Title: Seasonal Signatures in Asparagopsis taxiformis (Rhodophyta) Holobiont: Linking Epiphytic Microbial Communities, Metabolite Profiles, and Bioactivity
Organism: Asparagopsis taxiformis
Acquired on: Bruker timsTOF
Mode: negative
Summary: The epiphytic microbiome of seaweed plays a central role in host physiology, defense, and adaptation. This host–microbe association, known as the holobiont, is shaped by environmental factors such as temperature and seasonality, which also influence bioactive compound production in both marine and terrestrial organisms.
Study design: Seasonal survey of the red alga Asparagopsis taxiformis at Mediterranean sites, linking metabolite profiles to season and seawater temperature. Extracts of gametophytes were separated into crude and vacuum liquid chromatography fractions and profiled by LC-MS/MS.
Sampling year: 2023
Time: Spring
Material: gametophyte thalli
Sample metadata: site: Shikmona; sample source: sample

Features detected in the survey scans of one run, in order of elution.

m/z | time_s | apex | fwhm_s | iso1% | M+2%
341.2698 | 528 | 3.1e3 | 8 | - | -
465.2243 | 528 | 2.9e3 | 65 | - | -
428.3382 | 530 | 3.9e3 | 9 | - | -
286.7401 | 530 | 1.4e3 | 11 | - | -
160.8430 | 532 | 1.2e3 | 12 | - | -
186.9262 | 533 | 1.5e3 | 45 | - | -
367.1628 | 536 | 1.6e3 | 38 | - | -
423.0286 | 536 | 1.3e3 | 18 | - | -
729.6257 | 537 | 3.6e3 | 9 | - | -
313.1923 | 537 | 3.4e3 | 7 | - | -
561.4376 | 537 | 3.3e3 | 7 | - | -
345.0727 | 537 | 3.2e3 | 7 | - | -
672.2936 | 537 | 3.2e3 | 21 | 41 | -
373.2031 | 537 | 2.6e3 | 6 | - | -
663.5063 | 537 | 2.2e3 | 6 | - | -
369.2809 | 537 | 1.7e3 | 47 | - | -
305.2493 | 537 | 1.5e3 | 11 | - | -
236.1056 | 539 | 1.2e3 | 18 | - | -
476.2756 | 540 | 2.5e3 | 33 | - | -
489.1904 | 540 | 2.0e3 | 74 | - | -
355.3219 | 540 | 2.0e3 | 9 | - | -
425.1857 | 542 | 1.5e3 | 19 | - | -
411.1698 | 543 | 1.6e3 | 25 | - | -
702.3302 | 544 | 2.0e3 | 33 | - | -
521.2204 | 544 | 1.4e3 | 19 | - | -
154.9473 | 546 | 2.2e3 | 78 | - | -
116.9725 | 546 | 1.8e3 | 68 | - | -
496.2824 | 546 | 1.8e3 | 31 | - | -
523.3561 | 546 | 1.6e3 | 9 | - | -
517.2920 | 547 | 1.5e3 | 22 | - | -
556.3023 | 547 | 1.1e3 | 13 | - | -
349.2366 | 549 | 2.7e3 | 9 | - | -
339.2067 | 549 | 2.4e3 | 7 | - | -
497.3404 | 549 | 2.0e3 | 68 | - | -
668.3162 | 549 | 1.3e3 | 10 | - | -
682.3322 | 551 | 1.3e3 | 13 | - | -
525.2105 | 551 | 1.2e3 | 25 | - | -
456.2709 | 551 | 1.2e3 | 16 | - | -
468.2325 | 553 | 2.9e3 | 35 | - | -
469.2299 | 553 | 1.9e3 | 25 | - | -
460.3460 | 556 | 3.4e3 | 8 | - | -
411.2579 | 556 | 1.8e3 | 100 | - | -
455.2735 | 558 | 4.1e3 | 21 | - | -
643.2074 | 558 | 2.3e3 | 11 | - | -
641.2111 | 558 | 1.6e3 | 9 | - | -
127.0013 | 559 | 2.0e3 | 64 | - | -
629.1922 | 559 | 1.6e3 | 8 | - | -
196.8430 | 559 | 1.2e3 | 23 | - | -
246.8259 | 559 | 1.2e3 | 39 | - | -
469.2868 | 561 | 4.1e3 | 53 | - | -
307.2641 | 561 | 2.7e3 | 13 | - | -
343.1917 | 561 | 2.2e3 | 11 | - | -
525.3787 | 562 | 1.8e3 | 8 | - | -
357.3189 | 562 | 1.0e3 | 13 | - | -
447.2371 | 564 | 3.2e3 | 58 | - | -
487.1932 | 564 | 1.9e3 | 69 | - | -
299.0272 | 565 | 2.4e3 | 11 | - | -
271.2555 | 565 | 2.2e3 | 14 | - | -
258.8435 | 567 | 3.6e3 | 49 | - | -
599.5436 | 567 | 2.3e3 | 12 | - | -
555.3903 | 567 | 1.8e3 | 8 | - | -
239.0601 | 570 | 3.4e3 | 5 | - | -
282.2804 | 570 | 2.1e3 | 14 | - | -
495.3163 | 570 | 1.1e3 | 10 | - | -
305.2488 | 572 | 2.6e3 | 18 | - | -
297.2797 | 572 | 2.6e3 | 7 | - | -
652.2866 | 572 | 2.3e3 | 9 | - | -
260.8415 | 572 | 2.2e3 | 45 | - | -
715.4561 | 574 | 2.1e3 | 9 | - | -
395.3890 | 574 | 1.3e3 | 12 | - | -
720.2950 | 576 | 2.7e3 | 9 | - | -
328.2856 | 576 | 1.9e3 | 7 | - | -
236.1054 | 576 | 1.4e3 | 34 | - | -
256.8455 | 577 | 2.0e3 | 49 | - | -
625.5594 | 581 | 3.2e3 | 11 | - | -
653.4271 | 581 | 2.4e3 | 25 | - | -
221.1547 | 583 | 2.1e3 | 168 | - | -
603.2553 | 583 | 2.0e3 | 7 | - | -
435.2967 | 583 | 1.8e3 | 106 | - | -
617.2704 | 583 | 1.6e3 | 7 | - | -
563.2484 | 585 | 1.9e3 | 52 | - | -
842.6076 | 585 | 1.5e3 | 28 | - | -
471.2731 | 585 | 1.4e3 | 29 | - | -
417.3400 | 587 | 3.5e3 | 34 | - | -
493.3906 | 587 | 2.8e3 | 9 | - | -
666.3029 | 589 | 3.0e3 | 20 | - | -
701.5413 | 589 | 1.4e3 | 13 | - | -
536.2945 | 590 | 2.7e3 | 13 | - | -
345.0157 | 590 | 2.2e3 | 16 | - | -
488.2568 | 592 | 3.9e3 | 11 | - | -
332.2963 | 592 | 3.6e3 | 18 | - | -
612.2716 | 592 | 3.3e3 | 11 | - | -
473.2814 | 592 | 3.3e3 | 13 | - | -
305.0026 | 592 | 2.6e3 | 15 | - | -
448.2442 | 592 | 2.4e3 | 8 | - | -
480.3771 | 592 | 1.9e3 | 22 | - | -
757.6552 | 594 | 3.7e3 | 7 | - | -
351.2031 | 598 | 3.6e3 | 123 | - | -
477.3588 | 600 | 3.4e3 | 7 | - | -
817.5603 | 600 | 1.3e3 | 22 | - | -
516.3690 | 601 | 3.6e3 | 13 | - | -
199.1702 | 601 | 1.2e3 | 28 | - | -
481.3026 | 603 | 2.6e3 | 113 | - | -
397.3324 | 603 | 2.3e3 | 17 | - | -
421.2812 | 603 | 1.9e3 | 94 | - | -
511.2600 | 603 | 1.4e3 | 41 | - | -
246.8262 | 603 | 1.1e3 | 11 | - | -
594.9707 | 605 | 3.4e3 | 13 | - | -
523.3930 | 605 | 2.7e3 | 94 | - | -
555.2670 | 605 | 2.3e3 | 119 | - | -
596.9668 | 607 | 3.7e3 | 9 | - | -
626.2718 | 607 | 3.6e3 | 15 | - | -
239.0604 | 607 | 2.6e3 | 13 | - | -
406.2881 | 607 | 2.4e3 | 96 | - | -
313.0781 | 609 | 2.8e3 | 8 | - | -
665.5358 | 609 | 2.5e3 | 76 | - | -
953.5965 | 611 | 2.6e3 | 15 | - | -
411.1696 | 611 | 1.9e3 | 120 | - | -
328.2859 | 613 | 3.9e3 | 9 | - | -
465.3076 | 613 | 3.4e3 | 109 | - | -
963.6242 | 613 | 2.1e3 | 13 | - | -
734.3078 | 613 | 2.0e3 | 8 | - | -
294.1803 | 613 | 1.2e3 | 19 | - | -
196.8430 | 613 | 1.0e3 | 11 | - | -
818.3070 | 615 | 2.7e3 | 35 | - | -
442.2648 | 615 | 2.2e3 | 60 | - | -
709.4895 | 616 | 1.4e3 | 8 | - | -
393.3735 | 618 | 1.9e3 | 11 | - | -
144.9648 | 618 | 1.9e3 | 233 | - | -
378.2964 | 622 | 1.3e3 | 11 | - | -
332.2960 | 624 | 3.5e3 | 15 | - | -
476.2757 | 624 | 3.5e3 | 15 | - | -
678.2783 | 624 | 2.7e3 | 34 | - | -
391.0211 | 624 | 2.6e3 | 23 | - | -
367.2621 | 624 | 2.1e3 | 62 | - | -
657.4297 | 626 | 1.7e3 | 15 | - | -
556.2687 | 630 | 1.4e3 | 26 | - | -
140.9380 | 630 | 1.4e3 | 22 | - | -
699.4191 | 631 | 2.3e3 | 7 | - | -
182.9888 | 633 | 4.0e3 | 202 | - | -
841.6040 | 633 | 3.5e3 | 28 | 65 | -
570.5101 | 633 | 3.0e3 | 13 | - | -
344.2804 | 633 | 2.5e3 | 15 | - | -
738.5056 | 633 | 1.7e3 | 22 | - | -
823.5556 | 635 | 2.9e3 | 19 | 44 | -
746.3466 | 635 | 2.9e3 | 30 | - | -
736.2888 | 635 | 2.5e3 | 11 | - | -
669.4107 | 635 | 2.5e3 | 11 | - | -
827.5882 | 635 | 2.4e3 | 39 | - | -
606.4862 | 635 | 2.1e3 | 7 | - | -
726.2605 | 635 | 1.8e3 | 9 | - | -
615.3634 | 635 | 1.4e3 | 13 | - | -
467.2325 | 637 | 4.0e3 | 75 | 38 | -
537.3958 | 637 | 4.0e3 | 53 | 37 | 36
727.4174 | 637 | 3.1e3 | 9 | - | -
791.5440 | 637 | 2.9e3 | 32 | 55 | 45
555.3095 | 637 | 2.3e3 | 62 | - | -
695.4744 | 637 | 2.3e3 | 21 | - | -
719.7566 | 637 | 2.3e3 | 21 | - | -
718.6962 | 637 | 2.2e3 | 28 | - | -
719.4840 | 637 | 2.2e3 | 11 | 95 | -
718.9606 | 637 | 2.2e3 | 31 | - | -
647.3060 | 637 | 2.2e3 | 48 | - | -
487.2687 | 637 | 2.0e3 | 73 | - | -
517.2836 | 637 | 1.9e3 | 60 | - | -
715.4230 | 637 | 1.9e3 | 15 | - | -
345.2839 | 637 | 1.8e3 | 33 | - | -
747.5302 | 637 | 1.7e3 | 13 | - | -
817.5600 | 637 | 1.7e3 | 17 | - | -
813.5277 | 637 | 1.5e3 | 11 | - | -
705.4844 | 637 | 1.4e3 | 13 | - | -
537.3504 | 637 | 1.4e3 | 31 | - | -
486.2729 | 637 | 1.4e3 | 24 | - | -
198.8399 | 637 | 1.2e3 | 15 | - | -
721.4996 | 639 | 3.4e3 | 41 | 59 | -
710.2647 | 639 | 3.2e3 | 9 | - | -
698.2742 | 639 | 2.8e3 | 15 | - | -
719.6822 | 639 | 2.7e3 | 32 | 80 | -
719.7228 | 639 | 2.6e3 | 9 | 74 | -
718.9729 | 639 | 2.6e3 | 11 | - | -
707.5793 | 639 | 2.5e3 | 45 | - | -
598.3702 | 639 | 2.4e3 | 48 | - | -
718.9266 | 639 | 2.3e3 | 11 | - | -
411.2907 | 639 | 2.3e3 | 7 | - | -
718.7560 | 639 | 2.2e3 | 30 | 109 | -
718.7927 | 639 | 2.2e3 | 30 | - | -
719.8586 | 639 | 2.1e3 | 15 | 77 | -
639.2910 | 639 | 2.0e3 | 33 | - | -
718.6577 | 639 | 2.0e3 | 13 | 115 | -
719.8976 | 639 | 2.0e3 | 21 | - | -
719.9590 | 639 | 1.9e3 | 30 | - | -
720.0814 | 639 | 1.9e3 | 13 | - | -
733.4347 | 639 | 1.7e3 | 15 | - | -
618.2816 | 639 | 1.6e3 | 33 | - | -
705.5086 | 639 | 1.6e3 | 9 | - | -
756.5297 | 639 | 1.5e3 | 39 | - | -
704.8692 | 639 | 1.3e3 | 7 | - | -
705.6450 | 639 | 1.2e3 | 9 | - | -
228.8331 | 641 | 4.0e3 | 120 | - | -
419.1515 | 641 | 3.9e3 | 104 | - | -
